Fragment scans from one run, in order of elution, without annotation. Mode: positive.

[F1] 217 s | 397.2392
109.1038 (6)
123.0385 (6)
129.0726 (9)
137.0569 (9)
140.1306 (6)
141.0381 (11)
157.0183 (6)
169.0264 (9)
181.0740 (8)
196.9990 (7)
205.0411 (8)
225.1599 (7)
250.0751 (6)
270.9100 (6)
271.7779 (6)
318.7032 (6)
325.1176 (8)
327.9814 (7)
337.2066 (8)
357.1511 (6)
374.0170 (6)
377.0149 (14)
379.2267 (11)
386.0364 (6)
395.0867 (6)
395.1680 (8)
395.2225 (84)
397.2367 (100)

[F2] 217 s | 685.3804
119.0524 (3)
129.1040 (4)
194.9694 (3)
207.1122 (5)
251.1276 (3)
288.1732 (3)
290.1300 (3)
293.1250 (3)
323.0957 (4)
329.1421 (3)
329.7956 (3)
333.2024 (3)
403.6694 (3)
474.5336 (3)
529.2413 (3)
538.2263 (4)
553.4472 (3)
565.6903 (3)
567.6016 (3)
570.4747 (3)
587.7294 (3)
602.4029 (4)
622.0226 (3)
651.7307 (4)
668.3566 (3)
677.2520 (3)
681.8548 (3)
685.3801 (100)

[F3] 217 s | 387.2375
118.0949 (6)
123.0426 (6)
127.1206 (7)
137.0519 (8)
157.1096 (6)
177.0217 (5)
204.9886 (10)
215.1024 (5)
225.1244 (10)
243.1445 (5)
261.0964 (5)
275.2715 (5)
286.1440 (8)
292.9087 (5)
299.0040 (5)
306.0518 (5)
333.0138 (5)
337.2087 (5)
354.0189 (6)
354.1347 (5)
354.3125 (5)
370.2509 (5)
371.2458 (8)
385.1373 (8)
385.1768 (5)
385.2059 (8)
385.2672 (15)
387.2349 (100)

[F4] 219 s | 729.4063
89.0638 (5)
133.0865 (6)
173.0129 (4)
215.0516 (4)
218.0476 (4)
220.1582 (6)
347.2169 (5)
348.0900 (5)
367.2155 (5)
369.8550 (4)
379.0946 (4)
476.7506 (5)
492.0895 (4)
513.2187 (5)
526.1516 (4)
527.2636 (4)
527.8790 (4)
545.9147 (4)
587.7508 (5)
622.0289 (9)
637.9696 (4)
686.9598 (5)
693.3159 (6)
701.8405 (4)
717.0231 (4)
726.8687 (4)
727.1476 (5)
729.4036 (100)

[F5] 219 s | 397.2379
119.0848 (5)
121.0917 (5)
131.9753 (6)
137.0578 (6)
149.1296 (4)
152.0828 (4)
184.1221 (6)
188.1039 (5)
189.0784 (6)
227.1598 (5)
231.0979 (5)
252.0933 (5)
253.9905 (5)
275.1115 (4)
275.9511 (5)
303.2366 (5)
335.1278 (7)
349.9835 (6)
371.0349 (5)
375.0662 (5)
378.0319 (4)
379.2214 (5)
382.2496 (4)
388.0689 (4)
393.0092 (6)
395.1707 (10)
395.2249 (89)
397.2375 (100)

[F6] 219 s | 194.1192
95.0454 (8)
95.0883 (14)
97.0965 (8)
107.0839 (7)
129.0555 (9)
133.0654 (8)
135.0429 (14)
137.0945 (6)
139.0884 (11)
142.9790 (5)
150.9906 (5)
151.1160 (8)
168.0010 (9)
172.9781 (5)
175.0795 (8)
180.0766 (8)
181.0273 (10)
181.0481 (11)
181.0998 (9)
183.9592 (6)
184.1021 (11)
190.9563 (7)
194.1153 (100)

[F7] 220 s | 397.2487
97.0903 (4)
110.0733 (4)
127.0086 (4)
133.0865 (4)
166.0891 (10)
180.9786 (4)
221.1343 (5)
224.9802 (5)
237.0685 (4)
242.0791 (4)
255.0985 (5)
267.0396 (4)
269.0659 (5)
290.0663 (4)
305.2056 (5)
327.3492 (6)
339.0739 (4)
356.9924 (4)
357.0966 (9)
361.2191 (7)
368.9734 (4)
373.1939 (5)
377.0113 (7)
381.1449 (5)
387.0063 (4)
394.9070 (5)
395.2243 (100)
395.2800 (6)

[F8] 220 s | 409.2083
84.9559 (47)
86.9779 (68)
153.0519 (50)
195.0965 (52)
196.9837 (60)
199.1273 (63)
205.0848 (63)
210.1153 (90)
220.9685 (57)
235.0852 (67)
241.0033 (55)
248.0730 (48)
255.8735 (65)
257.1486 (53)
260.0060 (67)
283.0876 (100)
317.2076 (70)
319.0738 (73)
332.9306 (50)
359.1424 (62)
360.9027 (48)
371.1626 (50)
383.1730 (57)
385.1993 (50)
393.2018 (68)
393.2593 (52)
407.1764 (53)
407.2564 (57)

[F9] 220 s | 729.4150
86.0915 (5)
129.1042 (6)
265.1152 (5)
277.1097 (6)
316.0682 (5)
352.0059 (6)
367.1646 (6)
371.1824 (7)
382.2499 (6)
416.1593 (6)
426.9876 (7)
459.4526 (6)
472.1939 (5)
474.5706 (7)
523.9835 (5)
561.0392 (6)
574.6159 (5)
608.4988 (5)
613.1300 (5)
639.7478 (5)
643.9697 (5)
644.5650 (7)
645.9776 (5)
647.6687 (7)
671.4053 (6)
680.0952 (5)
726.4544 (8)
729.4077 (100)

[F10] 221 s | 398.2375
95.0866 (15)
111.0421 (14)
139.0732 (16)
177.1225 (14)
182.9845 (20)
189.0902 (13)
193.1186 (13)
211.0310 (13)
217.9003 (14)
233.0887 (15)
237.0892 (18)
267.1829 (16)
278.0777 (20)
285.0819 (13)
290.9663 (15)
291.8746 (14)
300.1188 (14)
320.1595 (14)
345.1662 (16)
349.6839 (14)
355.6590 (20)
356.9904 (16)
378.2575 (15)
387.7291 (14)
392.2102 (19)
392.4591 (17)
396.2288 (50)
398.2408 (100)

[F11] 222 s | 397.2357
86.0940 (4)
124.0502 (3)
132.9679 (4)
159.0365 (4)
165.1311 (3)
179.0645 (3)
180.9725 (4)
182.0334 (4)
197.0774 (3)
202.9591 (3)
217.0452 (3)
225.1101 (4)
237.0672 (3)
242.9974 (3)
258.9960 (3)
292.9052 (4)
303.1437 (3)
307.0348 (3)
311.8391 (3)
351.1703 (5)
355.0142 (3)
359.8683 (4)
371.9924 (3)
379.2248 (3)
395.1751 (10)
395.2203 (54)
395.7048 (4)
397.2399 (100)

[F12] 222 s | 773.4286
116.0617 (12)
133.0874 (7)
154.9459 (11)
157.0469 (12)
161.1115 (9)
191.0289 (9)
243.0927 (8)
245.0763 (7)
259.1303 (13)
267.1174 (7)
299.0477 (7)
301.1512 (8)
308.7602 (8)
314.2726 (7)
397.2438 (10)
398.4738 (10)
402.4854 (9)
462.7110 (8)
483.0966 (9)
484.0159 (7)
522.2266 (7)
553.1595 (9)
600.9795 (9)
645.2343 (9)
742.1749 (9)
765.3552 (9)
771.4026 (9)
773.4374 (100)

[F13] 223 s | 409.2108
77.0036 (36)
79.0067 (38)
81.0599 (38)
89.0628 (34)
114.8734 (39)
133.0865 (72)
163.0681 (35)
169.0862 (36)
185.1066 (39)
209.0797 (39)
213.1132 (42)
215.0031 (54)
237.1062 (42)
239.0905 (34)
261.1018 (45)
265.0408 (35)
265.0790 (80)
266.0740 (36)
283.0452 (58)
283.0997 (100)
298.0250 (35)
367.2715 (34)
368.8365 (38)
371.1569 (36)
377.0183 (38)
387.0450 (42)
393.2065 (79)
394.4671 (41)

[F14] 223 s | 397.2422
99.0246 (6)
102.0682 (5)
150.0225 (6)
166.0860 (8)
174.9820 (5)
188.1040 (5)
190.1286 (5)
191.0744 (5)
197.1452 (5)
205.9315 (5)
231.0547 (5)
233.1035 (8)
246.0792 (5)
255.1124 (6)
275.0964 (6)
295.9786 (5)
297.1814 (5)
301.3043 (5)
310.1340 (5)
315.0418 (6)
373.1156 (5)
373.1818 (5)
377.0075 (8)
379.2374 (8)
379.3199 (5)
392.1588 (6)
395.2222 (85)
397.2384 (100)

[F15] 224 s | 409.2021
102.0603 (2)
149.0104 (2)
166.0908 (2)
175.1376 (1)
177.0084 (2)
191.0284 (3)
201.1231 (2)
207.0965 (2)
209.0383 (2)
232.1313 (2)
260.7685 (2)
265.0760 (4)
270.8867 (2)
283.0992 (3)
310.0815 (2)
315.0735 (2)
325.2670 (2)
328.1881 (2)
337.2241 (2)
357.0490 (2)
367.1559 (2)
375.1205 (2)
378.1891 (2)
391.1955 (3)
394.2047 (2)
403.9977 (2)
407.1894 (4)
409.2019 (100)

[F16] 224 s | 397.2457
89.0565 (7)
97.0949 (7)
102.0729 (10)
126.0237 (7)
143.0490 (8)
167.0235 (10)
179.0665 (6)
186.1276 (9)
204.1369 (8)
206.1518 (7)
228.0863 (7)
235.1018 (8)
242.9668 (7)
247.0287 (6)
255.0970 (9)
267.0574 (8)
272.1542 (7)
287.1548 (8)
299.0037 (7)
311.9554 (7)
331.0937 (7)
335.2506 (12)
339.2220 (12)
350.9845 (7)
352.0587 (8)
358.1247 (7)
395.0674 (15)
395.2230 (100)

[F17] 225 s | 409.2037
119.0097 (3)
136.1151 (3)
138.0690 (3)
155.1177 (3)
163.0333 (3)
173.0133 (3)
189.0127 (3)
193.1006 (5)
201.0384 (3)
210.1148 (3)
215.1211 (3)
236.8482 (4)
283.0927 (10)
284.0953 (4)
317.1348 (4)
317.2046 (4)
318.2120 (3)
327.1808 (3)
339.1635 (3)
349.1385 (3)
359.2515 (5)
377.1080 (3)
391.1861 (7)
392.2132 (4)
393.2096 (6)
407.1922 (7)
407.3102 (4)
409.2039 (100)

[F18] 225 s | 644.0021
143.0483 (77)
194.0569 (74)
235.1410 (60)
265.0231 (72)
265.1065 (86)
309.1389 (60)
315.1668 (84)
319.0689 (74)
333.2207 (79)
343.1127 (60)
366.8881 (67)
369.2004 (74)
433.6658 (77)
455.9916 (93)
481.1914 (65)
485.3912 (60)
489.7084 (100)
524.2274 (81)
528.1636 (67)
560.8501 (81)
595.6408 (81)
596.1810 (79)
596.9893 (79)
602.0236 (65)
604.6874 (70)
637.6144 (70)
640.8198 (74)
641.2678 (65)

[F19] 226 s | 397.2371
79.0558 (3)
83.0815 (3)
132.9619 (3)
133.9705 (3)
167.0226 (3)
172.0557 (3)
177.1104 (4)
183.0687 (3)
202.0571 (3)
225.0569 (3)
229.1221 (3)
232.1352 (4)
246.0725 (3)
256.0925 (4)
259.0829 (3)
273.1244 (3)
305.1348 (4)
311.9179 (5)
341.2507 (4)
361.2181 (3)
374.0771 (3)
377.0017 (8)
377.1539 (5)
391.7453 (3)
393.7287 (3)
395.1748 (6)
395.2234 (68)
397.2397 (100)

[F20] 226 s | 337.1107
99.0434 (19)
99.0791 (19)
105.0727 (26)
123.1159 (20)
143.0626 (19)
181.0553 (39)
185.0399 (19)
193.1191 (19)
219.1628 (21)
221.1301 (26)
221.1515 (22)
222.0974 (24)
228.1381 (35)
235.1373 (20)
246.1152 (22)
255.1788 (23)
257.0887 (30)
263.1317 (24)
264.9500 (20)
271.0175 (21)
279.8952 (25)
291.1160 (21)
291.6812 (27)
317.0320 (20)
317.2191 (20)
321.2269 (20)
324.0716 (21)
335.2198 (100)

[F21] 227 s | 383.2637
109.0626 (26)
125.0172 (21)
150.0612 (40)
165.0844 (22)
182.0614 (24)
195.1014 (28)
200.0014 (20)
203.0995 (23)
207.1091 (24)
215.0888 (19)
243.1345 (24)
245.0442 (31)
245.9369 (25)
248.0273 (22)
270.9940 (28)
282.0882 (24)
302.1298 (27)
303.1506 (27)
304.1673 (26)
327.1967 (33)
331.2007 (26)
331.2248 (30)
347.2047 (33)
350.0569 (24)
361.0246 (23)
361.2354 (20)
381.2072 (40)
381.2411 (100)

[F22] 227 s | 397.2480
111.0808 (4)
113.0255 (4)
129.0566 (6)
132.9314 (4)
151.9814 (4)
168.9846 (4)
177.8573 (6)
179.0146 (5)
186.9962 (4)
204.9754 (4)
214.0906 (4)
219.0123 (4)
259.2148 (5)
270.9715 (5)
279.1161 (4)
298.9403 (4)
314.8869 (7)
331.2311 (5)
335.9960 (5)
336.0767 (5)
363.2401 (7)
369.0090 (6)
371.0904 (5)
376.0100 (6)
376.1364 (4)
381.1797 (4)
395.1207 (5)
395.2228 (100)

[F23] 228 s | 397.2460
84.9615 (5)
125.0278 (5)
135.0804 (6)
141.0775 (5)
151.0817 (8)
192.1373 (5)
200.0773 (5)
201.1276 (6)
215.0095 (9)
215.0659 (5)
224.9813 (6)
227.1590 (8)
256.2039 (7)
263.2081 (7)
278.1531 (5)
283.1577 (5)
289.9768 (5)
295.0796 (6)
302.1532 (5)
323.2376 (5)
327.0207 (5)
354.7469 (6)
377.2218 (7)
379.2313 (8)
380.2325 (6)
383.1027 (5)
395.1509 (10)
395.2243 (100)

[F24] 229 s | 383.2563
99.0430 (7)
109.0083 (5)
125.0193 (6)
128.0845 (4)
165.0506 (5)
209.1173 (5)
236.1357 (4)
245.0348 (4)
255.1226 (7)
265.0384 (5)
267.1564 (4)
271.0953 (5)
282.9096 (4)
285.9478 (4)
304.6957 (4)
347.1984 (7)
351.0626 (5)
355.8387 (6)
359.9499 (7)
361.7002 (5)
365.0138 (4)
366.1149 (4)
369.0610 (4)
374.9676 (4)
377.0504 (5)
381.1852 (16)
381.2444 (49)
383.2606 (100)

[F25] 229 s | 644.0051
81.0697 (10)
149.8187 (21)
208.9489 (9)
242.9702 (13)
249.0868 (9)
263.8636 (10)
273.0352 (13)
273.1586 (10)
300.9097 (10)
305.1545 (8)
324.0659 (10)
334.1411 (10)
337.1113 (10)
342.1261 (10)
387.1294 (12)
415.1422 (10)
467.9983 (10)
481.0894 (10)
491.9706 (13)
537.2672 (10)
543.1201 (10)
568.2914 (10)
580.0095 (9)
599.0754 (9)
602.0189 (11)
603.0388 (9)
641.0015 (17)
644.0134 (100)

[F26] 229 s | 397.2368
97.0643 (3)
120.0778 (4)
142.9438 (3)
153.0877 (3)
160.1284 (3)
183.1348 (3)
221.0866 (3)
236.1368 (3)
237.0145 (3)
239.0999 (3)
243.0649 (3)
249.0350 (4)
269.1075 (3)
289.1221 (3)
303.1906 (3)
323.2513 (3)
324.1565 (3)
341.1330 (5)
355.1073 (5)
359.1021 (3)
366.2858 (4)
378.6783 (4)
379.2268 (6)
379.3137 (4)
381.2343 (5)
389.1243 (3)
395.2206 (74)
397.2409 (100)

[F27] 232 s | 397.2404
77.0035 (4)
99.0428 (3)
117.0689 (3)
123.0351 (3)
128.0231 (3)
139.0356 (3)
156.9803 (3)
179.1022 (3)
197.1211 (5)
217.0895 (4)
223.0788 (3)
235.0990 (4)
235.1650 (3)
238.1710 (3)
272.8480 (4)
292.7215 (3)
314.0651 (3)
314.1101 (3)
317.1534 (4)
335.1902 (3)
343.1222 (3)
371.0902 (3)
376.0113 (4)
377.2141 (5)
379.2237 (5)
395.1721 (8)
395.2244 (63)
397.2370 (100)

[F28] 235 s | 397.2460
109.0659 (4)
119.0820 (5)
129.1041 (6)
132.8981 (6)
133.9639 (6)
137.0543 (5)
141.0639 (4)
143.0529 (4)
149.0093 (5)
156.0871 (4)
179.0245 (4)
185.0264 (4)
195.1058 (5)
207.0122 (4)
211.0893 (5)
215.1112 (4)
237.1861 (4)
250.1390 (6)
271.1164 (4)
303.1792 (4)
357.0001 (6)
364.2579 (4)
368.0105 (5)
380.2473 (7)
381.2511 (4)
395.1786 (9)
395.2254 (100)
395.2747 (7)

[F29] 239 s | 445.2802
77.0050 (5)
96.0879 (5)
155.0627 (5)
156.0213 (4)
171.0212 (4)
176.1340 (5)
178.0976 (4)
197.0901 (4)
203.9786 (5)
239.0856 (4)
269.1075 (4)
282.9893 (4)
296.1608 (5)
303.0272 (4)
303.1890 (4)
310.0687 (4)
322.8899 (4)
337.1623 (5)
340.0696 (4)
341.1003 (5)
347.1614 (5)
370.7312 (4)
372.2300 (4)
415.2402 (5)
429.2600 (5)
441.8909 (4)
443.2587 (6)
445.2760 (100)

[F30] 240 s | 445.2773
99.9873 (3)
112.0862 (2)
123.0420 (2)
137.0835 (2)
138.0197 (2)
145.0840 (2)
167.0842 (3)
169.0421 (2)
181.1090 (2)
183.0372 (2)
198.1528 (3)
215.0319 (2)
218.9843 (2)
226.1193 (3)
229.0821 (2)
232.9541 (3)
258.1143 (2)
315.1256 (2)
323.1532 (2)
366.1712 (2)
393.1971 (4)
399.2271 (4)
401.6705 (2)
407.0095 (2)
430.6811 (3)
443.0333 (2)
443.2114 (3)
445.2775 (100)

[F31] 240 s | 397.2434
80.9472 (2)
98.9737 (2)
140.1022 (2)
142.0621 (2)
157.0278 (3)
173.1324 (2)
177.0915 (2)
206.0345 (2)
208.1053 (2)
212.9823 (2)
263.2003 (2)
269.9583 (2)
282.1189 (2)
303.2326 (2)
311.1249 (2)
312.1587 (2)
325.1016 (2)
327.0591 (2)
343.2158 (2)
351.1311 (2)
353.9574 (2)
363.2247 (3)
377.0075 (3)
379.2068 (3)
381.2222 (2)
395.0368 (2)
395.2231 (51)
397.2403 (100)

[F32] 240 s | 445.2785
139.0621 (1)
154.0185 (1)
156.0779 (2)
160.0858 (2)
187.0601 (1)
189.0338 (1)
203.1020 (1)
211.0878 (1)
215.0726 (1)
223.0982 (1)
231.0376 (1)
246.1046 (1)
267.1482 (1)
269.1329 (2)
271.0885 (2)
307.0344 (1)
333.1108 (2)
338.9885 (1)
370.2127 (1)
383.1970 (2)
404.0554 (1)
421.1812 (1)
436.3987 (2)
442.7481 (2)
443.2115 (2)
443.2514 (3)
443.2918 (2)
445.2786 (100)

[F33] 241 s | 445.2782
98.0611 (2)
131.0026 (2)
147.8242 (2)
149.0263 (2)
155.0706 (2)
169.0807 (2)
171.0222 (2)
184.0265 (2)
197.0783 (2)
199.0668 (3)
201.0734 (2)
207.0207 (2)
211.1575 (2)
223.0417 (2)
251.1696 (2)
255.1080 (4)
267.2417 (2)
276.9213 (2)
283.0851 (2)
308.1799 (2)
309.0070 (2)
360.1941 (2)
361.0852 (2)
379.1308 (2)
392.4781 (3)
415.2549 (2)
417.2334 (2)
445.2771 (100)

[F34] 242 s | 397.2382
85.9474 (3)
186.1110 (4)
217.0805 (3)
262.1233 (3)
377.2216 (4)
379.2048 (4)
379.2356 (4)
395.1269 (3)
395.1700 (15)
395.2228 (100)
397.2390 (95)

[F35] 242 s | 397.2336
93.0702 (4)
99.0445 (2)
195.0654 (2)
219.0217 (3)
264.1608 (2)
335.1146 (2)
336.1478 (3)
379.2494 (2)
395.0508 (3)
395.1644 (9)
395.2247 (69)
397.2383 (100)

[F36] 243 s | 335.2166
99.0784 (9)
132.9649 (11)
136.0354 (12)
150.0678 (10)
155.1437 (11)
163.0378 (9)
163.1006 (9)
176.0192 (13)
183.0057 (12)
187.1186 (18)
189.0461 (9)
196.9485 (13)
197.0904 (12)
201.1238 (13)
219.2224 (12)
235.1347 (9)
241.0744 (11)
243.1080 (10)
245.0690 (22)
249.1871 (10)
276.1870 (9)
279.3028 (12)
283.0957 (13)
297.1888 (12)
309.1930 (10)
319.2079 (10)
333.2050 (46)
335.2194 (100)

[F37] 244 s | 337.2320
83.0844 (5)
97.0664 (8)
117.0739 (6)
122.0337 (8)
126.9881 (6)
131.0163 (7)
152.8287 (7)
153.0140 (5)
162.9068 (5)
172.0258 (5)
190.1102 (7)
192.8159 (10)
201.0915 (7)
223.1308 (7)
233.1079 (6)
265.1772 (6)
266.1233 (7)
277.2131 (6)
287.2137 (8)
289.1364 (7)
301.2035 (10)
309.2249 (6)
321.2245 (8)
321.2477 (9)
325.2268 (6)
335.1661 (9)
335.2181 (45)
337.2370 (100)

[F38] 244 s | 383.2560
96.0498 (7)
110.1090 (7)
135.0310 (9)
149.0490 (7)
164.0587 (9)
177.0915 (6)
181.0621 (7)
185.0663 (8)
187.1100 (8)
191.0687 (6)
192.0276 (8)
197.1102 (8)
203.0242 (8)
228.0927 (6)
257.0500 (9)
265.9546 (8)
267.1112 (10)
290.1378 (7)
311.1358 (9)
326.0289 (7)
329.2149 (6)
335.1140 (6)
356.1540 (7)
365.1198 (6)
366.2372 (7)
372.1083 (6)
381.2432 (85)
383.2582 (100)

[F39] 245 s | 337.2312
80.0216 (11)
99.0810 (15)
117.8928 (9)
141.0344 (10)
153.0533 (10)
167.0265 (13)
169.0684 (10)
181.0535 (9)
189.0875 (14)
207.0999 (15)
216.0968 (14)
219.1757 (14)
224.9412 (10)
227.0273 (11)
247.1367 (9)
251.1623 (10)
263.1213 (9)
263.1938 (17)
275.1115 (11)
299.2043 (10)
303.1324 (10)
303.2144 (11)
317.2087 (10)
319.1902 (10)
321.2252 (19)
321.9124 (14)
335.2197 (57)
337.2300 (100)

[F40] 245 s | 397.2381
148.8312 (4)
203.0704 (3)
274.2015 (3)
299.0576 (3)
311.1662 (7)
315.1240 (3)
337.0917 (3)
377.2202 (6)
379.2234 (3)
395.2212 (85)
397.2392 (100)

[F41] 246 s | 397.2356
157.0913 (2)
180.1382 (3)
193.1252 (2)
377.2100 (2)
379.2225 (3)
395.2239 (61)
397.2372 (100)

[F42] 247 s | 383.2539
109.0268 (13)
110.0639 (11)
143.0597 (12)
165.0478 (13)
167.0286 (10)
173.9268 (13)
193.0836 (9)
207.0995 (16)
212.0757 (12)
226.1592 (11)
235.1344 (11)
247.0905 (10)
263.1233 (9)
264.1877 (15)
276.1281 (13)
283.1160 (13)
292.9529 (13)
310.0702 (13)
313.2008 (12)
319.1463 (11)
330.0945 (12)
345.1853 (10)
349.1484 (11)
352.0341 (13)
361.1259 (12)
375.2126 (11)
381.1699 (13)
381.2437 (100)

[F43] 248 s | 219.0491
77.0343 (13)
93.0192 (9)
95.0490 (15)
103.9835 (11)
105.0446 (33)
115.0562 (8)
118.9216 (7)
125.0107 (9)
137.1300 (11)
141.0036 (15)
161.9841 (10)
163.1496 (11)
172.9318 (10)
175.0313 (9)
181.0092 (17)
183.1026 (10)
189.1095 (8)
194.0812 (15)
197.0866 (11)
200.1054 (9)
202.9560 (8)
208.1096 (19)
209.0898 (7)
209.1259 (10)
213.0983 (12)
214.1502 (7)
216.0952 (12)
219.0476 (100)

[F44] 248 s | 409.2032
85.0991 (6)
121.0707 (7)
165.0982 (7)
168.9955 (6)
171.1338 (5)
173.0672 (6)
173.0986 (9)
182.1181 (5)
192.1779 (5)
211.1125 (7)
226.0273 (5)
230.0217 (5)
265.1760 (6)
271.0911 (5)
317.2012 (10)
319.1380 (5)
321.0753 (5)
334.0515 (6)
337.1943 (5)
338.2242 (5)
339.1447 (5)
347.1993 (7)
353.2180 (9)
354.2249 (5)
355.0099 (5)
387.1801 (5)
393.2026 (6)
409.2014 (100)

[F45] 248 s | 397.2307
379.2334 (3)
395.1620 (4)
395.2227 (100)

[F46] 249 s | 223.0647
105.0294 (17)
109.1027 (7)
116.0037 (10)
121.0675 (8)
148.1191 (7)
149.0971 (8)
153.0614 (10)
155.0366 (15)
178.1295 (7)
179.0711 (7)
184.0952 (8)
186.9989 (12)
191.0045 (9)
191.0905 (8)
196.0265 (10)
196.9746 (9)
199.0553 (9)
199.9939 (8)
200.0994 (8)
202.1059 (9)
207.1466 (12)
209.0161 (25)
210.9895 (7)
216.9904 (8)
217.0757 (14)
219.1297 (8)
221.1932 (8)
223.0643 (100)

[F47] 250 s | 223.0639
97.9919 (5)
109.0546 (8)
123.0448 (5)
125.0017 (6)
133.0546 (8)
167.0292 (5)
169.0633 (5)
176.9896 (6)
177.1673 (5)
178.9803 (6)
179.0777 (6)
180.1133 (6)
187.0571 (6)
190.9561 (6)
192.0850 (7)
193.0455 (10)
195.1128 (5)
197.1300 (5)
199.1340 (5)
199.9997 (5)
203.0621 (5)
203.0968 (6)
207.0317 (7)
208.9917 (5)
210.0101 (8)
210.0902 (6)
220.0462 (10)
223.0662 (100)

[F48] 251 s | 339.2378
77.0032 (8)
125.0230 (8)
151.0969 (7)
157.0699 (15)
165.0861 (7)
178.0990 (8)
181.0506 (7)
183.1159 (6)
203.0590 (7)
207.1395 (7)
209.1533 (6)
231.0132 (8)
249.1896 (13)
260.0611 (8)
274.2593 (6)
277.1635 (7)
278.0603 (9)
301.1993 (7)
319.1991 (6)
323.1259 (7)
323.2350 (13)
337.0002 (6)
337.0696 (10)
337.1050 (100)
337.1735 (14)
337.1958 (12)
337.2366 (25)
339.2376 (32)

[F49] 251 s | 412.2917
85.0430 (51)
87.0439 (40)
101.0619 (62)
107.0801 (38)
111.0423 (40)
164.1161 (45)
165.0362 (43)
167.0257 (43)
181.0847 (42)
210.0711 (46)
213.0491 (45)
223.0995 (46)
246.9300 (46)
270.1586 (68)
271.1098 (42)
271.1394 (42)
273.1940 (42)
330.1428 (68)
330.1894 (43)
334.8665 (57)
349.0606 (49)
355.0729 (55)
373.1328 (51)
393.3135 (43)
395.2660 (92)
407.2973 (69)
410.2059 (100)
410.2924 (60)

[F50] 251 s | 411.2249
105.0715 (18)
117.0930 (23)
123.0421 (42)
143.1160 (20)
145.0482 (26)
152.0464 (19)
159.1109 (18)
194.0749 (16)
234.1580 (17)
240.1161 (17)
257.0945 (23)
281.1557 (21)
295.1348 (19)
324.0673 (20)
329.1301 (16)
331.2152 (17)
361.1801 (20)
377.0295 (28)
378.2770 (17)
384.1288 (29)
388.1513 (20)
393.2038 (27)
395.2231 (31)
409.0078 (19)
409.1325 (21)
409.1991 (100)
409.2865 (30)
409.3291 (26)

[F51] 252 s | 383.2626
77.0167 (4)
99.0280 (4)
99.0405 (4)
125.0214 (9)
125.0980 (5)
138.9909 (4)
147.1201 (5)
163.0717 (4)
179.0528 (5)
179.1052 (5)
189.0921 (5)
193.0814 (5)
195.0614 (5)
199.0927 (6)
213.0961 (4)
218.0294 (4)
267.1186 (5)
281.1326 (4)
289.1350 (4)
291.1620 (4)
298.0067 (6)
359.1258 (4)
360.2104 (4)
363.1895 (4)
366.2574 (5)
381.1653 (4)
381.2432 (50)
383.2578 (100)

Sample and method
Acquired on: impact
Study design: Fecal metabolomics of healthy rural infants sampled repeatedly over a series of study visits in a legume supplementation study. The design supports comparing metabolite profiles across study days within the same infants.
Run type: blank
Method: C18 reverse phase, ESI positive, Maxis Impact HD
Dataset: Malawi Legume Study
